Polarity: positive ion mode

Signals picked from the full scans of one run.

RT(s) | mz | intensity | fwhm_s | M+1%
1008 | 649.563 | 1.5e2 | 4 | -
1008 | 526.515 | 1.2e2 | 6 | -
1008 | 614.173 | 1.2e2 | 5 | -
1008 | 490.414 | 1.0e2 | 6 | -
1008 | 630.582 | 9.8e1 | 6 | -
1008 | 669.548 | 9.1e1 | 6 | -
1008 | 366.315 | 8.3e1 | 11 | -
1008 | 446.338 | 7.3e1 | 5 | -
1008 | 791.604 | 6.2e1 | 2 | -
1008 | 368.301 | 5.2e1 | 7 | -
1008 | 754.648 | 4.9e1 | 3 | -
1008 | 541.437 | 1.3e2 | 5 | -
1008 | 540.435 | 9.6e1 | 19 | -
1008 | 555.546 | 6.7e1 | 4 | -
1008 | 406.328 | 5.1e1 | 4 | -
1008 | 922.721 | 4.0e1 | 3 | -
1009 | 499.397 | 1.5e2 | 7 | -
1009 | 433.339 | 1.1e2 | 3 | -
1009 | 591.464 | 1.1e2 | 3 | -
1009 | 429.314 | 8.8e1 | 8 | -
1009 | 377.286 | 8.3e1 | 9 | -
1009 | 397.330 | 8.2e1 | 5 | -
1009 | 446.348 | 7.4e1 | 4 | -
1009 | 412.365 | 5.1e1 | 7 | -
1009 | 467.407 | 1.5e2 | 7 | -
1009 | 424.358 | 1.4e2 | 12 | -
1009 | 650.644 | 1.0e2 | 4 | -
1009 | 615.175 | 6.9e1 | 5 | -
1009 | 402.285 | 5.8e1 | 12 | -
1009 | 702.676 | 4.4e1 | 5 | -
1010 | 551.519 | 1.3e2 | 7 | -
1010 | 664.661 | 7.4e1 | 3 | -
1010 | 742.620 | 7.0e1 | 6 | -
1010 | 541.539 | 4.5e1 | 4 | -
1010 | 597.501 | 1.6e2 | 10 | -
1010 | 626.547 | 1.4e2 | 4 | -
1010 | 727.592 | 6.6e1 | 4 | -
1010 | 472.358 | 4.9e1 | 4 | -
1010 | 627.187 | 4.6e1 | 5 | -
1010 | 444.328 | 4.2e1 | 3 | -
1011 | 441.363 | 1.6e2 | 12 | -
1011 | 622.604 | 1.5e2 | 5 | -
1011 | 646.590 | 1.4e2 | 8 | -
1011 | 694.616 | 7.1e1 | 4 | -
1011 | 707.502 | 7.0e1 | 4 | -
1011 | 486.390 | 6.9e1 | 3 | -
1011 | 740.614 | 5.7e1 | 3 | -
1011 | 924.743 | 3.3e1 | 3 | -
1011 | 485.374 | 1.6e2 | 4 | -
1011 | 441.356 | 1.4e2 | 7 | -
1011 | 754.646 | 6.6e1 | 2 | -
1012 | 574.496 | 1.6e2 | 8 | -
1012 | 611.507 | 1.3e2 | 6 | -
1012 | 596.594 | 1.1e2 | 6 | -
1012 | 728.601 | 1.0e2 | 8 | -
1012 | 711.596 | 7.1e1 | 6 | -
1012 | 790.582 | 6.8e1 | 5 | -
1012 | 498.498 | 6.1e1 | 5 | -
1012 | 404.302 | 5.5e1 | 3 | -
1012 | 527.526 | 5.1e1 | 4 | -
1012 | 556.446 | 1.6e2 | 41 | -
1012 | 575.509 | 1.6e2 | 6 | -
1012 | 546.464 | 1.6e2 | 5 | -
1012 | 560.494 | 1.4e2 | 10 | -
1012 | 541.438 | 1.3e2 | 6 | -
1012 | 403.295 | 9.6e1 | 13 | -
1012 | 417.307 | 7.9e1 | 4 | -
1012 | 511.389 | 7.8e1 | 7 | -
1012 | 472.371 | 6.4e1 | 3 | -
1012 | 313.230 | 6.0e1 | 23 | -
1012 | 349.279 | 4.9e1 | 7 | -
1013 | 647.557 | 1.4e2 | 2 | -
1013 | 467.413 | 1.3e2 | 6 | -
1013 | 462.384 | 1.0e2 | 16 | -
1013 | 696.592 | 9.7e1 | 9 | -
1013 | 502.411 | 9.5e1 | 8 | -
1013 | 434.355 | 7.0e1 | 25 | -
1013 | 715.593 | 6.9e1 | 7 | -
1013 | 195.119 | 3.4e1 | 3 | -
1013 | 601.498 | 1.6e2 | 4 | -
1013 | 655.531 | 1.1e2 | 5 | -
1013 | 483.366 | 9.7e1 | 5 | -
1013 | 653.551 | 9.4e1 | 3 | -
1013 | 377.293 | 8.0e1 | 4 | -
1013 | 426.386 | 6.6e1 | 16 | -
1013 | 748.562 | 4.6e1 | 7 | -
1013 | 937.748 | 4.1e1 | 4 | -
1014 | 498.398 | 1.5e2 | 21 | -
1014 | 540.531 | 1.2e2 | 15 | -
1014 | 381.314 | 1.1e2 | 39 | -
1014 | 673.549 | 1.0e2 | 8 | -
1014 | 422.359 | 6.5e1 | 5 | -
1014 | 745.585 | 6.3e1 | 6 | -
1014 | 793.564 | 4.9e1 | 4 | -
1014 | 599.502 | 1.5e2 | 14 | -
1014 | 498.389 | 1.4e2 | 9 | -
1014 | 701.574 | 1.1e2 | 10 | -
1014 | 654.556 | 1.1e2 | 6 | -
1014 | 746.555 | 8.7e1 | 6 | -
1014 | 427.299 | 6.0e1 | 4 | -
1014 | 730.581 | 5.9e1 | 3 | -
1014 | 365.278 | 4.4e1 | 3 | -
1015 | 583.486 | 1.2e2 | 4 | -
1015 | 443.332 | 1.1e2 | 21 | -
1015 | 512.501 | 1.0e2 | 11 | -
1015 | 644.602 | 9.5e1 | 11 | -
1015 | 429.310 | 8.8e1 | 5 | -
1015 | 369.311 | 7.8e1 | 22 | -
1015 | 726.619 | 7.5e1 | 6 | -
1015 | 657.539 | 1.6e2 | 12 | -
1015 | 629.519 | 1.4e2 | 11 | -
1015 | 702.538 | 1.3e2 | 15 | -
1015 | 452.396 | 1.3e2 | 25 | -
1015 | 438.381 | 1.3e2 | 3 | -
1015 | 518.446 | 1.2e2 | 33 | -
1015 | 466.405 | 1.2e2 | 5 | -
1015 | 544.453 | 1.1e2 | 3 | -
1015 | 540.429 | 9.6e1 | 8 | -
1015 | 711.589 | 8.9e1 | 8 | -
1015 | 583.594 | 6.5e1 | 3 | -
1015 | 355.288 | 6.2e1 | 22 | -
1015 | 458.347 | 6.1e1 | 4 | -
1015 | 382.316 | 5.2e1 | 4 | -
1016 | 603.524 | 1.6e2 | 3 | -
1016 | 502.412 | 8.9e1 | 7 | -
1016 | 427.387 | 6.0e1 | 5 | -
1016 | 313.235 | 5.9e1 | 5 | -
1016 | 484.482 | 5.2e1 | 5 | -
1016 | 648.608 | 1.5e2 | 10 | -
1016 | 644.508 | 1.3e2 | 4 | -
1016 | 492.423 | 1.2e2 | 5 | -
1016 | 697.584 | 9.0e1 | 10 | -
1016 | 514.423 | 8.0e1 | 3 | -
1016 | 354.278 | 6.3e1 | 7 | -
1016 | 402.293 | 5.6e1 | 9 | -
1017 | 555.450 | 1.5e2 | 8 | -
1017 | 631.535 | 1.5e2 | 14 | -
1017 | 649.569 | 1.5e2 | 5 | -
1017 | 568.466 | 1.3e2 | 6 | -
1017 | 335.271 | 1.1e2 | 5 | -
1017 | 850.249 | 9.6e1 | 8 | 85
1017 | 712.599 | 9.3e1 | 7 | -
1017 | 359.236 | 4.2e1 | 8 | -
1017 | 443.326 | 9.6e1 | 8 | -
1017 | 398.353 | 4.4e1 | 3 | -
1018 | 628.526 | 1.5e2 | 5 | -
1018 | 616.459 | 1.1e2 | 4 | -
1018 | 464.401 | 1.0e2 | 7 | -
1018 | 709.609 | 7.0e1 | 5 | -
1018 | 636.601 | 1.6e2 | 3 | -
1018 | 670.568 | 1.3e2 | 8 | -
1018 | 663.619 | 8.9e1 | 4 | -
1018 | 550.182 | 8.3e1 | 5 | -
1018 | 742.604 | 8.0e1 | 7 | -
1018 | 395.325 | 7.8e1 | 10 | -
1018 | 790.584 | 6.3e1 | 4 | -
1019 | 587.495 | 1.6e2 | 4 | -
1019 | 612.509 | 1.6e2 | 5 | -
1019 | 532.458 | 1.4e2 | 21 | -
1019 | 669.543 | 8.6e1 | 3 | -
1019 | 519.136 | 6.1e1 | 3 | -
1019 | 416.297 | 4.3e1 | 8 | -
1019 | 365.286 | 4.3e1 | 4 | -
1019 | 832.632 | 4.2e1 | 6 | -
1019 | 557.091 | 3.9e1 | 4 | -
1019 | 673.563 | 1.2e2 | 6 | -
1019 | 717.556 | 7.5e1 | 4 | -
1019 | 716.558 | 7.0e1 | 6 | -
1019 | 427.380 | 6.3e1 | 9 | -
1019 | 936.723 | 3.8e1 | 6 | -
1020 | 426.378 | 6.6e1 | 8 | -
1020 | 402.283 | 5.7e1 | 4 | -
1020 | 679.459 | 5.2e1 | 6 | -
1020 | 834.236 | 3.6e1 | 4 | -
1020 | 647.565 | 1.3e2 | 7 | -
1020 | 641.522 | 1.1e2 | 3 | -
1020 | 430.318 | 4.7e1 | 7 | -
1021 | 511.388 | 8.2e1 | 9 | -
1021 | 354.284 | 5.9e1 | 10 | -
1021 | 513.513 | 4.8e1 | 6 | -
1021 | 416.304 | 4.5e1 | 4 | -
1021 | 598.522 | 1.6e2 | 4 | -
1021 | 499.394 | 1.4e2 | 9 | -
1022 | 574.513 | 1.6e2 | 4 | -
1022 | 425.371 | 1.2e2 | 7 | -
1022 | 486.375 | 7.3e1 | 5 | -
1022 | 568.471 | 1.6e2 | 6 | -
1022 | 467.415 | 1.4e2 | 8 | -
1022 | 668.569 | 1.2e2 | 7 | -
1022 | 683.560 | 1.0e2 | 5 | -
1022 | 706.663 | 7.9e1 | 3 | -
1022 | 446.339 | 7.7e1 | 15 | -
1022 | 472.367 | 7.1e1 | 3 | -
1023 | 650.619 | 1.5e2 | 4 | -
1023 | 530.436 | 1.4e2 | 8 | -
1023 | 667.550 | 1.2e2 | 6 | -
1023 | 411.355 | 1.0e2 | 30 | -
1023 | 421.341 | 9.6e1 | 10 | -
1023 | 514.410 | 8.8e1 | 7 | -
1023 | 660.501 | 7.7e1 | 6 | -
1023 | 533.364 | 7.2e1 | 9 | -
1023 | 377.300 | 7.1e1 | 4 | -
1023 | 484.474 | 6.1e1 | 6 | -
1023 | 597.606 | 6.1e1 | 7 | -
1023 | 368.294 | 5.9e1 | 6 | -
1023 | 495.359 | 5.5e1 | 5 | -
1023 | 250.175 | 4.5e1 | 2 | -
1023 | 684.573 | 1.6e2 | 13 | -
1023 | 616.562 | 1.6e2 | 8 | -
1023 | 504.424 | 1.5e2 | 33 | -
1023 | 596.495 | 1.5e2 | 3 | -
1023 | 583.485 | 1.5e2 | 5 | -
1023 | 423.353 | 1.4e2 | 10 | -
1023 | 595.586 | 1.2e2 | 11 | -
1023 | 448.364 | 1.1e2 | 27 | -
1023 | 744.579 | 1.0e2 | 33 | 68
1023 | 395.328 | 1.0e2 | 11 | -
1023 | 488.396 | 9.8e1 | 10 | -
1023 | 729.590 | 8.5e1 | 10 | -
1023 | 422.359 | 8.3e1 | 10 | -
1023 | 788.597 | 7.1e1 | 2 | -
1023 | 384.342 | 5.4e1 | 3 | -
1023 | 1043.880 | 5.4e1 | 4 | -
1023 | 835.633 | 4.4e1 | 4 | -
1024 | 393.314 | 1.6e2 | 7 | -
1024 | 541.439 | 1.6e2 | 7 | -
1024 | 338.864 | 1.5e2 | 2 | -
1024 | 662.628 | 1.3e2 | 4 | -
1024 | 697.576 | 1.1e2 | 8 | -
1024 | 431.324 | 9.4e1 | 13 | -
1024 | 747.565 | 8.9e1 | 14 | -
1024 | 470.448 | 8.3e1 | 16 | -
1024 | 758.596 | 6.7e1 | 5 | -
1024 | 409.348 | 6.5e1 | 7 | -
1024 | 755.626 | 6.0e1 | 4 | -
1024 | 540.534 | 1.5e2 | 6 | -
1024 | 640.554 | 1.4e2 | 4 | -
1024 | 436.368 | 1.1e2 | 19 | -
1024 | 406.320 | 8.2e1 | 10 | -
1024 | 412.370 | 5.1e1 | 10 | -
1024 | 413.367 | 4.9e1 | 4 | -
1025 | 613.514 | 1.6e2 | 9 | -
1025 | 642.542 | 1.5e2 | 12 | -
1025 | 471.361 | 1.3e2 | 38 | -
1025 | 512.503 | 1.2e2 | 2 | -
1025 | 696.600 | 1.1e2 | 5 | -
1025 | 312.321 | 9.2e1 | 4 | -
1025 | 426.387 | 7.8e1 | 15 | -
1025 | 541.550 | 4.6e1 | 5 | -
1025 | 555.450 | 1.6e2 | 30 | -
1025 | 513.404 | 1.6e2 | 19 | -
1025 | 455.418 | 1.5e2 | 4 | -
1025 | 499.398 | 1.5e2 | 4 | -
1025 | 670.571 | 1.5e2 | 12 | -
1025 | 492.430 | 1.4e2 | 23 | -
1025 | 655.540 | 1.4e2 | 10 | -
1025 | 490.409 | 1.3e2 | 7 | -
1025 | 478.411 | 1.3e2 | 16 | -
1025 | 476.399 | 1.2e2 | 39 | -
1025 | 453.401 | 1.2e2 | 19 | -
1025 | 403.298 | 1.0e2 | 10 | 43
1025 | 413.272 | 9.4e1 | 9 | -
1025 | 834.632 | 7.2e1 | 4 | -
1026 | 518.440 | 1.6e2 | 25 | -
1026 | 641.536 | 1.4e2 | 9 | -
1026 | 700.569 | 1.4e2 | 4 | -
1026 | 381.314 | 1.2e2 | 30 | -
1026 | 554.446 | 1.0e2 | 8 | -
1026 | 371.296 | 9.5e1 | 3 | -
1026 | 611.179 | 7.5e1 | 15 | -
1026 | 804.616 | 6.0e1 | 9 | -
1026 | 718.691 | 5.9e1 | 7 | -
1026 | 481.436 | 1.6e2 | 4 | -
1026 | 532.462 | 1.5e2 | 11 | -
1026 | 657.547 | 1.3e2 | 11 | -
1026 | 539.515 | 1.3e2 | 6 | -
1026 | 701.576 | 1.1e2 | 10 | -
1026 | 616.461 | 1.1e2 | 7 | -
1026 | 418.321 | 5.1e1 | 4 | -
1027 | 643.534 | 1.5e2 | 18 | -
1027 | 499.390 | 1.4e2 | 6 | -
1027 | 464.397 | 1.3e2 | 29 | -
1027 | 450.383 | 1.3e2 | 19 | -
1027 | 516.423 | 1.2e2 | 28 | -
1027 | 699.567 | 1.2e2 | 5 | -
1027 | 687.587 | 1.1e2 | 9 | -
1027 | 658.615 | 1.1e2 | 7 | -
1027 | 713.602 | 8.9e1 | 6 | -
1027 | 408.343 | 8.8e1 | 5 | -
1027 | 533.352 | 6.5e1 | 8 | -
1027 | 717.557 | 6.2e1 | 2 | -
1027 | 981.817 | 4.3e1 | 2 | -
1027 | 439.386 | 1.4e2 | 42 | -
1027 | 671.560 | 1.3e2 | 21 | -
1027 | 639.533 | 1.3e2 | 3 | -
1027 | 457.342 | 1.0e2 | 17 | -
1027 | 685.562 | 1.0e2 | 10 | -
1027 | 500.393 | 8.5e1 | 7 | -
1027 | 369.311 | 7.0e1 | 28 | -
1027 | 382.321 | 5.6e1 | 10 | -
1028 | 396.328 | 1.6e2 | 25 | -
1028 | 640.542 | 1.4e2 | 5 | -
1028 | 511.482 | 1.3e2 | 31 | -
1028 | 403.294 | 1.1e2 | 39 | -
1028 | 498.496 | 7.0e1 | 7 | -
1028 | 832.234 | 6.0e1 | 27 | -
1028 | 704.696 | 5.7e1 | 6 | -
1028 | 355.288 | 5.2e1 | 5 | -
1028 | 686.585 | 1.4e2 | 10 | -
1028 | 683.552 | 1.2e2 | 6 | -
1028 | 462.382 | 1.1e2 | 22 | -
1028 | 497.465 | 1.1e2 | 5 | -
1028 | 920.724 | 7.8e1 | 12 | -
1028 | 472.368 | 6.8e1 | 3 | -
1028 | 570.583 | 6.3e1 | 13 | -
1028 | 597.600 | 6.2e1 | 4 | -
1029 | 525.497 | 1.4e2 | 4 | -
1029 | 594.489 | 1.3e2 | 2 | -
1029 | 425.369 | 1.3e2 | 27 | -
1029 | 434.356 | 6.2e1 | 9 | -
1029 | 718.560 | 6.0e1 | 4 | -
1029 | 964.776 | 4.3e1 | 3 | -
1029 | 702.540 | 1.5e2 | 17 | -
1029 | 568.467 | 1.2e2 | 2 | -
1029 | 711.599 | 9.7e1 | 17 | -
1029 | 394.327 | 9.7e1 | 24 | -
1029 | 486.376 | 8.2e1 | 5 | -
1029 | 291.245 | 5.7e1 | 6 | -
1029 | 937.744 | 5.6e1 | 3 | -
1029 | 336.283 | 5.6e1 | 6 | -
1030 | 629.525 | 1.6e2 | 24 | -
1030 | 575.514 | 1.5e2 | 5 | -
1030 | 544.457 | 1.4e2 | 22 | -
1030 | 611.513 | 1.4e2 | 6 | -
1030 | 423.349 | 1.3e2 | 15 | -
1030 | 553.445 | 1.1e2 | 4 | -
1030 | 460.363 | 8.9e1 | 27 | -
1030 | 583.595 | 6.6e1 | 6 | -
1030 | 833.235 | 4.4e1 | 5 | -
1030 | 526.523 | 1.4e2 | 17 | -
1030 | 466.409 | 1.4e2 | 19 | -
1030 | 644.591 | 1.3e2 | 5 | -
1030 | 652.651 | 8.7e1 | 5 | -
1030 | 427.292 | 5.8e1 | 11 | -
1031 | 541.444 | 1.5e2 | 3 | -
1031 | 499.397 | 1.5e2 | 17 | -
1031 | 690.654 | 9.0e1 | 6 | -
1031 | 788.600 | 7.3e1 | 9 | -
1031 | 313.231 | 7.0e1 | 24 | -
1031 | 716.675 | 6.0e1 | 4 | -
1031 | 706.549 | 5.9e1 | 3 | -
1031 | 630.564 | 1.6e2 | 5 | -
1031 | 504.424 | 1.5e2 | 30 | -
1031 | 662.626 | 1.5e2 | 6 | -
1031 | 712.604 | 1.0e2 | 5 | -
1031 | 406.325 | 8.5e1 | 9 | -
1031 | 732.549 | 7.2e1 | 7 | -
1031 | 427.386 | 7.1e1 | 34 | -
1031 | 377.301 | 7.1e1 | 7 | -
1031 | 402.284 | 6.8e1 | 13 | -
1031 | 149.022 | 4.7e1 | 4 | -
1032 | 490.417 | 1.3e2 | 7 | -
1032 | 554.553 | 1.3e2 | 4 | 48
1032 | 751.533 | 7.1e1 | 4 | -
1032 | 948.777 | 4.5e1 | 4 | -
1032 | 645.543 | 1.6e2 | 5 | -
1032 | 415.295 | 1.4e2 | 44 | -
1032 | 616.464 | 1.3e2 | 5 | -
1032 | 669.556 | 1.2e2 | 10 | -
1032 | 652.552 | 1.1e2 | 5 | -
1032 | 921.726 | 7.6e1 | 20 | -
1032 | 569.584 | 4.9e1 | 5 | -
1033 | 560.494 | 1.6e2 | 4 | -
1033 | 429.310 | 1.3e2 | 16 | 34
1033 | 581.569 | 1.1e2 | 6 | -
1033 | 421.344 | 1.1e2 | 10 | -
1033 | 399.309 | 1.0e2 | 4 | -
1033 | 397.328 | 1.0e2 | 4 | -
1033 | 747.573 | 7.9e1 | 6 | -
1033 | 921.732 | 7.0e1 | 4 | 81
1033 | 492.425 | 1.6e2 | 15 | -
1033 | 540.527 | 1.5e2 | 5 | -
1033 | 512.403 | 1.4e2 | 7 | -
1033 | 471.360 | 1.2e2 | 21 | -
1033 | 623.617 | 1.1e2 | 5 | -
1033 | 681.564 | 1.1e2 | 3 | -
1033 | 408.346 | 9.8e1 | 24 | -
1033 | 582.476 | 9.7e1 | 3 | -
1033 | 725.618 | 6.7e1 | 7 | -
1033 | 498.495 | 6.1e1 | 3 | -
1033 | 987.822 | 5.6e1 | 4 | -
1033 | 444.341 | 5.5e1 | 4 | -
1033 | 834.633 | 5.3e1 | 4 | -
1033 | 215.124 | 4.3e1 | 6 | -
1034 | 642.552 | 1.6e2 | 9 | -
1034 | 630.577 | 1.4e2 | 15 | -
1034 | 655.545 | 1.4e2 | 20 | -
1034 | 657.542 | 1.3e2 | 11 | -
1034 | 525.506 | 1.2e2 | 5 | -
1034 | 641.529 | 1.2e2 | 5 | -
